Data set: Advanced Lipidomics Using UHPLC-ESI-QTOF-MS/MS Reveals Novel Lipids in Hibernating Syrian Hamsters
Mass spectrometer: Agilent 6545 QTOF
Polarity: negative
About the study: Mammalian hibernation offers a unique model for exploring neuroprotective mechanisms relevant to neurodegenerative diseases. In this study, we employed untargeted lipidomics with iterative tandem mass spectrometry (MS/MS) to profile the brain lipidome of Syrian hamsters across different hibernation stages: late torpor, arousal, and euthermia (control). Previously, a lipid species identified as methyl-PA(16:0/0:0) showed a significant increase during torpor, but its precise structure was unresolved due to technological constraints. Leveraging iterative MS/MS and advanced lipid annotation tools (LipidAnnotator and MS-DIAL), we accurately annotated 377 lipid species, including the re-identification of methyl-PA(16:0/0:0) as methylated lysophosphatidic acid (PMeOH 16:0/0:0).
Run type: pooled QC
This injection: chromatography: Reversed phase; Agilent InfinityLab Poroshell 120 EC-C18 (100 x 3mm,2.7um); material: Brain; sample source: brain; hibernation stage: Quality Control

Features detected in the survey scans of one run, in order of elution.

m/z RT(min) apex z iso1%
776.579 8.65 9.6e2 - -
396.315 8.65 7.7e2 - -
880.525 8.69 2.4e3 - -
648.286 8.69 1.7e3 1 30
708.307 8.69 9.3e2 - -
936.533 8.70 6.2e3 1 57
889.581 8.70 1.4e3 - -
1182.540 8.70 7.9e2 - -
1018.536 8.70 2.8e3 1 51
626.303 8.70 1.2e3 - -
839.583 8.70 1.0e3 - -
830.489 8.70 9.2e2 - -
397.331 8.71 1.4e3 1 41
681.530 8.71 1.3e3 - -
566.283 8.71 1.2e3 - -
1101.541 8.71 1.0e3 - -
730.288 8.71 9.8e2 - -
868.605 8.71 8.6e2 - -
180.939 8.71 8.4e2 - -
394.317 8.71 8.2e2 - -
672.496 8.72 1.9e3 1 36
881.528 8.72 9.5e2 - -
802.543 8.72 7.9e2 - -
876.518 8.72 7.8e2 - -
1020.774 8.73 1.4e3 - -
1516.116 8.73 1.3e3 1 101
870.644 8.73 1.1e3 1 64
894.521 8.73 9.1e2 - -
790.309 8.73 8.9e2 - -
962.527 8.73 8.3e2 1 54
870.507 8.73 7.9e2 - -
131.034 8.74 1.5e3 - -
857.515 8.74 1.3e3 - -
826.550 8.74 1.0e3 1 60
812.291 8.74 8.8e2 - -
1054.757 8.74 8.6e2 1 60
468.281 8.75 3.9e3 - -
874.534 8.75 3.4e3 1 54
988.592 8.75 2.1e3 1 52
813.569 8.75 2.0e3 1 46
1100.539 8.75 1.8e3 - -
1034.789 8.75 1.3e3 - -
787.586 8.75 1.2e3 - -
768.579 8.75 1.2e3 1 58
907.592 8.75 9.4e2 - -
884.607 8.75 6.1e3 1 51
902.565 8.75 5.3e3 1 62
827.601 8.75 4.4e3 - -
788.586 8.75 4.3e3 1 49
1068.773 8.75 8.7e2 1 71
1021.777 8.75 7.9e2 1 58
824.585 8.76 2.7e3 1 49
966.610 8.76 2.4e3 1 64
119.923 8.76 2.3e3 - -
842.610 8.76 1.6e3 - -
822.515 8.76 1.5e3 1 53
1070.595 8.76 8.5e2 - -
1048.805 8.76 7.8e2 1 67
740.522 8.77 3.1e3 1 52
928.527 8.77 1.1e3 - -
906.589 8.78 1.6e3 - -
1035.793 8.78 8.0e2 - -
816.550 8.79 8.7e2 - -
178.944 8.79 8.6e2 - -
904.617 8.80 2.1e3 1 51
846.525 8.80 2.3e3 1 54
675.021 8.80 8.0e2 - -
913.534 8.81 7.9e2 - -
941.003 8.82 4.4e3 - -
830.520 8.83 2.5e3 1 67
228.938 8.83 9.6e2 - -
912.527 8.86 1.2e3 - -
126.057 8.86 8.1e2 - -
102.931 8.88 1.0e3 - -
497.435 8.88 8.9e2 - -
194.081 8.88 8.1e2 - -
618.428 8.89 1.3e3 - -
538.510 8.90 1.6e3 - -
888.522 8.90 1.2e3 - -
704.273 8.90 1.1e3 - -
696.486 8.90 2.2e3 1 62
158.975 8.90 2.1e3 - -
820.775 8.90 1.9e3 - -
1050.523 8.90 1.8e3 - -
792.744 8.90 1.4e3 1 75
130.943 8.90 1.2e3 - -
780.470 8.90 8.4e2 - -
876.710 8.90 7.7e2 - -
868.471 8.90 7.5e2 - -
621.523 8.91 3.3e3 - -
668.455 8.91 1.9e3 - -
715.972 8.91 1.7e3 - -
622.271 8.91 1.6e3 1 39
600.288 8.91 1.4e3 - -
862.695 8.91 1.2e3 1 45
556.510 8.91 9.0e2 - -
968.521 8.92 2.9e3 1 51
753.525 8.92 2.0e3 - -
616.429 8.92 1.6e3 1 46
728.522 8.92 1.2e3 - -
